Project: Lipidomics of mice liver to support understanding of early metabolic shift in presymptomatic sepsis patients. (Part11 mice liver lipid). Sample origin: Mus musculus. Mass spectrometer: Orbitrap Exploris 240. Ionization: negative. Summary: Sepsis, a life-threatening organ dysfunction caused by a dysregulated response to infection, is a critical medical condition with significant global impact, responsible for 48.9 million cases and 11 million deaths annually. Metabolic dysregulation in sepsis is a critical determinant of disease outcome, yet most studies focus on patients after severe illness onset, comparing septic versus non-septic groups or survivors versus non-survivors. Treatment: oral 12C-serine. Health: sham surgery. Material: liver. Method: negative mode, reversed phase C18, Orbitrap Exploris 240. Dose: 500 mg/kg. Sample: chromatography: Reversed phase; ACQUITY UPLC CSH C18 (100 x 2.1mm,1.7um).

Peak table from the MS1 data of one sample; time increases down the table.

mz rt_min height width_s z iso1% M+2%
620.095 1.40 2.8e5 5 - - -
696.304 1.40 2.8e5 4 - - -
203.074 1.40 2.5e5 4 - - -
650.223 1.40 2.3e5 4 - - -
669.114 1.40 1.9e5 4 - - -
592.362 1.40 1.8e5 3 - - -
595.015 1.40 1.4e5 4 - - -
591.137 1.40 1.3e5 5 - - -
227.494 1.40 1.2e5 5 - - -
622.958 1.40 1.2e5 5 - - -
575.106 1.40 1.0e5 4 - - -
240.058 1.42 6.8e5 3 - - -
497.093 1.42 6.5e5 4 1 39 78
224.027 1.42 5.9e5 4 - - -
645.072 1.42 4.9e5 5 1 49 33
225.025 1.42 4.8e5 4 - - -
241.057 1.42 4.0e5 3 - - -
463.095 1.42 3.2e5 3 1 38 -
544.038 1.42 3.1e5 4 1 45 45
733.046 1.42 2.7e5 4 1 62 41
201.071 1.42 2.6e5 4 - - -
634.334 1.42 2.6e5 4 1 32 -
623.954 1.42 2.2e5 5 1 46 47
594.014 1.42 2.2e5 4 - - -
507.121 1.42 2.0e5 3 - - -
619.016 1.42 1.8e5 5 1 57 -
621.958 1.42 1.7e5 5 - - -
487.113 1.42 1.7e5 3 - - -
666.191 1.42 1.5e5 3 - - -
592.101 1.42 1.4e5 4 - - -
764.291 1.42 1.4e5 3 - - -
604.043 1.42 1.4e5 4 - - -
567.056 1.42 1.3e5 3 - - -
575.071 1.42 1.2e5 4 - - -
561.041 1.42 1.1e5 3 - - -
313.078 1.42 9.1e4 6 - - -
608.987 1.43 3.2e5 5 1 31 55
583.985 1.43 1.9e5 4 - - -
541.100 1.43 9.0e4 3 - - -
632.817 1.44 1.4e5 31 - - -
595.096 1.44 1.3e5 5 - - -
599.320 1.45 5.8e5 3 1 27 -
485.338 1.47 3.0e5 3 1 20 -
608.252 1.48 3.4e5 4 1 27 -
546.281 1.48 3.3e5 4 1 31 -
676.239 1.48 1.7e5 4 1 33 -
678.978 1.48 1.5e5 3 1 34 -
594.263 1.48 1.4e5 3 1 31 -
614.269 1.48 9.3e4 3 - - -
563.033 1.50 5.0e5 5 1 37 28
426.103 1.50 2.7e5 3 1 22 61
417.207 1.50 1.6e5 3 1 19 -
462.080 1.50 1.3e5 3 1 22 101
592.362 1.50 1.1e5 5 1 34 -
637.052 1.51 2.6e5 3 1 54 37
549.070 1.51 1.1e5 3 - - -
609.036 1.56 1.7e5 3 1 43 33
655.062 1.56 1.0e5 4 1 45 39
493.069 1.56 9.6e4 3 1 37 -
554.346 1.59 1.9e5 5 1 29 -
436.283 1.60 1.1e5 4 1 22 -
219.175 1.65 1.4e5 5 1 13 -
681.096 1.65 9.6e4 3 1 50 36
683.057 1.67 4.5e5 3 1 50 36
567.088 1.67 2.7e5 4 1 43 30
466.294 1.67 1.3e5 4 1 25 -
207.837 1.69 1.4e5 31 - - -
255.822 1.69 1.0e5 31 - - -
637.052 1.70 1.8e5 7 1 55 36
533.040 1.71 9.3e4 3 1 26 -
205.840 1.74 1.4e5 27 - - -
257.819 1.77 9.3e4 31 - - -
232.764 1.77 9.3e4 28 - - -
445.079 1.79 2.9e5 3 1 27 -
491.998 1.79 1.6e5 4 1 34 45
481.970 1.79 1.2e5 4 - - -
440.027 1.79 1.1e5 3 - - -
483.966 1.79 1.0e5 3 1 22 27
523.056 1.79 1.0e5 3 1 39 -
502.027 1.79 9.6e4 3 1 32 -
563.069 1.80 1.4e5 3 1 55 29
607.077 1.82 2.3e5 5 1 56 34
596.010 1.82 9.5e4 10 1 48 -
637.052 1.87 3.5e5 4 1 51 -
271.007 1.88 1.2e5 7 - - -
341.049 1.89 4.6e5 33 1 15 -
204.974 1.89 2.3e5 31 - - -
684.331 1.89 1.2e5 4 1 21 -
636.349 1.90 6.6e5 4 1 29 8
698.320 1.90 5.6e5 4 1 32 9
766.307 1.90 2.9e5 5 1 39 -
558.333 1.90 2.5e5 4 1 25 32
228.960 1.90 2.1e5 33 - - -
508.340 1.90 1.7e5 4 1 28 -
620.324 1.90 1.6e5 5 1 26 -
704.336 1.90 1.6e5 5 1 28 -
834.294 1.90 1.4e5 5 1 43 -
828.278 1.90 1.3e5 5 1 39 -
896.265 1.90 1.1e5 4 1 37 -
585.352 1.90 1.0e5 5 1 23 -
682.343 1.90 9.2e4 4 - - -
652.323 1.90 9.0e4 4 - - -
219.845 1.93 3.2e5 32 - - -
221.842 1.93 2.2e5 31 - - -
639.050 1.95 1.1e5 4 - - -
596.009 1.96 1.1e5 3 - - -
594.377 1.97 2.2e5 6 - - -
683.006 1.98 4.6e5 6 1 48 42
697.974 1.98 3.8e5 5 1 52 56
683.055 1.98 2.4e5 5 - - -
658.004 1.98 2.4e5 6 - - -
696.977 1.98 1.9e5 5 - - -
720.010 1.99 6.0e5 6 1 60 83
623.109 1.99 5.8e5 5 - - -
719.091 1.99 5.3e5 6 1 61 57
667.115 1.99 5.2e5 5 1 48 43
624.109 1.99 4.5e5 5 - - -
730.039 1.99 3.6e5 5 1 37 43
203.074 1.99 3.1e5 5 - - -
616.284 1.99 2.7e5 4 - - -
615.118 1.99 2.6e5 4 1 61 -
299.026 1.99 2.1e5 5 - - -
668.032 1.99 1.8e5 5 - - -
371.066 1.99 1.5e5 4 - - -
693.135 1.99 1.5e5 4 - - -
227.494 1.99 1.1e5 6 - - -
524.850 1.99 9.1e4 8 - - -
664.060 2.00 5.3e5 4 - - -
561.131 2.00 4.9e5 3 1 56 -
607.137 2.00 4.9e5 4 1 53 35
678.254 2.00 4.8e5 4 - - -
665.062 2.00 4.2e5 3 1 60 -
201.071 2.00 4.2e5 3 - - -
596.278 2.00 2.6e5 4 - - -
635.059 2.00 2.5e5 4 - - -
694.112 2.00 2.4e5 4 - - -
618.057 2.00 2.3e5 4 - - -
695.976 2.00 2.3e5 5 - - -
694.222 2.00 2.1e5 5 - - -
665.154 2.00 2.0e5 5 - - -
578.277 2.00 1.8e5 4 - - -
678.062 2.00 1.8e5 4 - - -
807.066 2.00 1.7e5 5 1 72 -
619.058 2.00 1.6e5 4 1 57 -
686.003 2.00 1.6e5 6 - - -
666.118 2.00 1.6e5 4 - - -
666.155 2.00 1.4e5 4 - - -
697.018 2.00 1.3e5 4 - - -
290.934 2.00 9.4e4 6 - - -
933.336 2.01 4.0e5 3 - - -
934.338 2.01 3.9e5 3 1 50 -
743.133 2.01 2.0e5 6 - - -
693.034 2.01 1.9e5 6 - - -
762.209 2.01 1.8e5 3 - - -
700.804 2.01 1.5e5 16 - - -
709.019 2.01 1.2e5 5 - - -
456.161 2.02 1.7e5 3 - - -
538.268 2.02 1.6e5 5 - - -
641.075 2.02 1.3e5 5 - - -
486.881 2.02 1.2e5 10 - - -
889.369 2.03 3.5e5 3 1 75 49
457.190 2.03 1.5e5 3 - - -
489.207 2.03 1.3e5 2 - - -
454.135 2.04 2.5e5 4 - - -
445.239 2.04 1.9e5 3 - - -
305.917 2.04 1.1e5 8 - - -
417.243 2.04 1.1e5 2 - - -
205.840 2.07 1.3e5 5 - - -
506.325 2.08 2.2e5 5 1 31 -
306.937 2.08 9.4e4 10 - - -
219.845 2.09 2.5e5 7 - - -
221.842 2.09 1.7e5 6 - - -
207.837 2.09 1.2e5 5 - - -
254.957 2.09 1.1e5 6 - - -
577.084 2.10 3.0e5 5 1 47 28
204.974 2.10 1.3e5 6 - - -
252.997 2.12 1.2e5 7 - - -
221.025 2.13 3.9e5 52 - - -
457.135 2.13 1.9e5 7 - - -
494.105 2.13 1.6e5 3 - - -
489.246 2.13 1.6e5 8 1 34 -
207.976 2.13 1.4e5 18 - - -
458.128 2.13 1.3e5 7 - - -
477.141 2.13 1.1e5 7 - - -
452.139 2.13 9.7e4 7 - - -
464.163 2.14 3.6e5 6 - - -
595.101 2.14 3.2e5 3 1 60 41
240.059 2.14 1.2e5 4 - - -
507.121 2.15 4.8e5 7 1 46 27
421.226 2.15 4.4e5 4 1 25 -
325.184 2.15 4.2e5 5 1 23 -
513.226 2.15 3.0e5 5 1 26 -
429.195 2.15 2.7e5 3 1 35 -
339.200 2.15 2.3e5 5 1 21 -
248.900 2.15 2.2e5 9 - - -
297.153 2.15 2.2e5 5 1 17 -
474.192 2.15 1.9e5 5 1 25 -
265.148 2.15 1.6e5 4 - - -
731.508 2.15 1.5e5 5 1 55 -
752.510 2.15 1.4e5 3 - - -
643.183 2.15 1.2e5 5 - - -
447.063 2.15 1.1e5 4 - - -
672.137 2.15 1.1e5 4 1 26 -
226.966 2.15 9.3e4 5 - - -
371.066 2.16 5.1e5 5 1 35 18
311.169 2.16 4.3e5 5 1 18 -
683.505 2.16 2.4e5 3 1 24 -
801.400 2.16 2.1e5 4 1 55 108
575.196 2.16 2.0e5 4 1 29 -
277.184 2.16 1.8e5 4 - - -
291.200 2.16 1.5e5 4 - - -
378.858 2.16 1.3e5 8 - - -
604.150 2.16 1.3e5 5 - - -
584.284 2.16 1.3e5 5 1 35 -
459.290 2.16 1.2e5 5 1 41 -
412.192 2.16 1.1e5 5 1 24 -
322.887 2.16 1.1e5 18 - - -
466.160 2.16 1.1e5 7 1 38 -
224.027 2.16 1.0e5 5 - - -
735.520 2.16 1.0e5 3 - - -
343.995 2.16 1.0e5 8 - - -
320.886 2.16 9.9e4 19 - - -
508.816 2.16 9.8e4 8 - - -
377.273 2.16 9.6e4 8 1 25 -
486.193 2.16 9.0e4 5 - - -
495.221 2.17 6.4e5 5 1 24 8
429.266 2.17 1.9e5 5 1 25 -
805.396 2.17 1.8e5 4 1 51 54
308.907 2.17 1.0e5 17 - - -
465.166 2.17 1.0e5 5 - - -
490.111 2.20 5.4e5 4 1 22 96
517.240 2.20 1.7e5 8 1 29 -
557.059 2.21 5.7e5 3 1 42 60
465.207 2.21 3.8e5 4 1 28 -
432.161 2.21 3.0e5 3 1 29 -
433.191 2.21 2.1e5 3 1 19 -
403.158 2.21 1.9e5 3 - - -
584.078 2.21 1.7e5 3 1 38 39
437.212 2.21 1.6e5 3 1 21 -
422.132 2.21 1.4e5 3 1 46 38
563.149 2.21 1.2e5 4 1 35 -
437.099 2.21 1.2e5 3 - - -
404.164 2.21 1.1e5 3 - - -
439.096 2.21 1.1e5 3 1 36 56
631.136 2.21 1.0e5 4 - - -
699.122 2.21 9.0e4 3 - - -
635.076 2.22 4.8e5 3 1 51 14
515.190 2.22 3.4e5 3 1 27 -
299.026 2.22 2.9e5 3 1 22 14
464.074 2.22 1.7e5 4 1 23 100
474.103 2.22 1.0e5 4 - - -
637.050 2.23 6.0e5 4 1 54 41
653.104 2.23 1.8e5 3 1 34 -
591.118 2.23 1.6e5 4 - - -
655.977 2.23 1.2e5 3 1 51 53
655.061 2.23 1.2e5 3 1 56 -
623.089 2.23 9.8e4 3 1 56 -
785.093 2.24 1.5e5 4 1 66 -
257.819 2.24 1.2e5 5 - - -
671.099 2.25 5.9e5 4 1 61 47
219.845 2.25 2.9e5 7 - - -
228.960 2.25 1.5e5 8 - - -
707.076 2.25 1.3e5 4 1 50 71
807.991 2.25 8.9e4 3 1 45 -
787.066 2.26 4.9e5 4 1 67 51
653.080 2.27 3.1e5 3 - - -
654.081 2.27 2.1e5 3 1 61 -
221.842 2.27 2.1e5 7 - - -
683.058 2.27 1.9e5 4 1 51 40
252.997 2.27 1.0e5 8 - - -
254.957 2.27 1.0e5 6 - - -
255.822 2.27 9.1e4 6 - - -
447.064 2.28 1.5e5 5 - - -
205.840 2.28 1.2e5 6 - - -
204.974 2.30 1.3e5 6 - - -
582.378 2.31 1.3e5 3 - - -
645.072 2.32 3.4e5 3 - - -
591.137 2.33 6.2e5 4 1 45 -
590.063 2.33 3.9e5 3 - - -
646.073 2.33 3.5e5 2 - - -
608.987 2.33 3.2e5 3 - - -
583.986 2.33 2.3e5 2 - - -
619.017 2.33 1.8e5 2 - - -
977.151 2.34 6.4e5 3 1 89 -
976.151 2.34 6.1e5 3 - - -
201.071 2.34 5.8e5 4 - - -
628.068 2.34 5.8e5 5 1 50 -
544.039 2.34 5.6e5 3 - - -
600.006 2.34 5.5e5 3 - - -
551.012 2.34 4.1e5 2 - - -
545.039 2.34 3.6e5 4 - - -
227.494 2.34 2.8e5 4 - - -
647.990 2.34 2.2e5 5 - - -
378.918 2.34 1.9e5 9 - - -
561.037 2.34 1.6e5 3 - - -
627.067 2.35 7.1e5 5 - - -
533.118 2.35 6.7e5 5 1 48 34
645.992 2.35 3.4e5 5 - - -
593.097 2.35 3.2e5 7 - - -
321.904 2.35 1.9e5 17 - - -
656.021 2.35 1.6e5 4 - - -
442.071 2.36 5.2e5 3 - - -
417.071 2.36 4.8e5 3 - - -
408.160 2.37 5.2e5 3 - - -
379.158 2.37 4.8e5 3 - - -
310.870 2.37 2.3e5 7 - - -
440.074 2.38 4.5e5 4 - - -
491.190 2.38 4.0e5 3 - - -
398.132 2.38 3.4e5 3 - - -
441.207 2.38 2.5e5 3 - - -
567.088 2.38 1.8e5 3 - - -
279.233 2.38 1.8e5 2 - - -
737.095 2.38 1.2e5 3 - - -
805.081 2.38 1.1e5 2 - - -
446.845 2.38 1.0e5 3 - - -
391.074 2.38 9.0e4 3 - - -
717.104 2.40 5.0e5 3 1 63 -
785.092 2.40 2.8e5 3 1 55 -
857.325 2.40 1.7e5 3 - - -
707.076 2.40 1.7e5 3 1 72 -
373.045 2.40 1.7e5 3 1 24 -
444.068 2.40 1.1e5 3 - - -
711.070 2.40 1.1e5 4 - - -
734.095 2.40 9.3e4 3 - - -
595.096 2.41 4.6e5 4 1 39 32
787.065 2.41 2.9e5 4 1 63 45
642.015 2.41 2.5e5 3 1 48 48
631.986 2.42 2.6e5 3 1 37 81
670.028 2.42 1.9e5 3 1 48 71
660.000 2.42 1.2e5 3 1 53 106
637.143 2.42 1.0e5 3 - - -
680.057 2.42 9.4e4 3 1 46 -
232.764 2.45 9.8e4 30 - - -
255.822 2.47 1.1e5 29 - - -
547.092 2.50 1.2e5 4 - - -
419.180 2.51 1.2e5 4 1 32 -
228.960 2.52 1.6e5 29 - - -
205.840 2.58 1.7e5 30 - - -
607.059 2.59 3.3e5 4 1 45 26
547.093 2.61 9.2e4 6 1 43 21
465.304 2.68 4.4e5 5 1 29 -
207.837 2.72 1.8e5 30 - - -
596.393 2.78 1.3e5 5 1 36 -
419.180 2.78 1.1e5 4 1 33 -
651.104 2.79 5.5e5 5 1 47 29
221.842 2.79 2.2e5 29 - - -
670.028 2.79 1.1e5 4 1 51 50
215.868 2.79 1.0e5 28 - - -
346.018 2.80 1.5e5 30 - - -
254.957 2.80 1.2e5 28 - - -
219.845 2.81 3.6e5 29 - - -
299.002 2.81 3.1e5 33 1 9 -
257.819 2.81 1.2e5 27 - - -
252.997 2.81 1.1e5 29 - - -
341.049 2.82 3.4e5 30 - - -
204.974 2.82 1.6e5 28 - - -
494.245 2.82 9.8e4 30 1 29 -
757.025 2.89 4.1e5 7 1 69 -
715.094 2.89 1.8e5 5 - - -
700.804 2.89 1.3e5 6 - - -
741.134 2.90 5.3e5 5 1 41 48
794.030 2.90 4.7e5 6 - - -
201.071 2.90 4.4e5 5 - - -
299.044 2.90 3.1e5 3 - - -
433.102 2.90 2.3e5 3 - - -
770.996 2.90 2.3e5 6 - - -
699.050 2.90 2.2e5 5 - - -
227.494 2.90 2.0e5 5 - - -
755.039 2.90 1.9e5 4 - - -
804.059 2.90 1.8e5 6 - - -
723.108 2.90 1.8e5 5 - - -
733.023 2.90 1.6e5 6 - - -
741.095 2.90 1.4e5 6 - - -
742.051 2.90 1.3e5 7 - - -
770.036 2.90 1.3e5 4 - - -
298.047 2.91 6.9e5 4 - - -
241.057 2.91 5.9e5 3 - - -
771.993 2.91 5.1e5 6 1 72 56
769.128 2.91 5.0e5 7 1 67 -
240.059 2.91 5.0e5 4 - - -
738.084 2.91 4.1e5 3 - - -
203.074 2.91 4.0e5 5 - - -
224.028 2.91 4.0e5 3 - - -
635.151 2.91 3.9e5 5 1 64 -
570.846 2.91 3.8e5 9 - - -
739.084 2.91 3.3e5 3 - - -
709.077 2.91 2.8e5 4 1 62 -
689.138 2.91 2.8e5 5 1 65 65
638.833 2.91 2.6e5 8 - - -
672.150 2.91 2.6e5 5 - - -
225.025 2.91 2.1e5 4 - - -
644.851 2.91 1.6e5 5 - - -
793.109 2.92 6.4e5 6 1 64 46
796.028 2.92 3.8e5 6 1 65 -
767.153 2.92 2.9e5 5 - - -
680.159 2.92 2.5e5 3 - - -
716.157 2.92 2.0e5 6 - - -
817.151 2.92 1.6e5 6 - - -
632.817 2.92 1.5e5 8 - - -
554.870 2.92 1.4e5 6 - - -
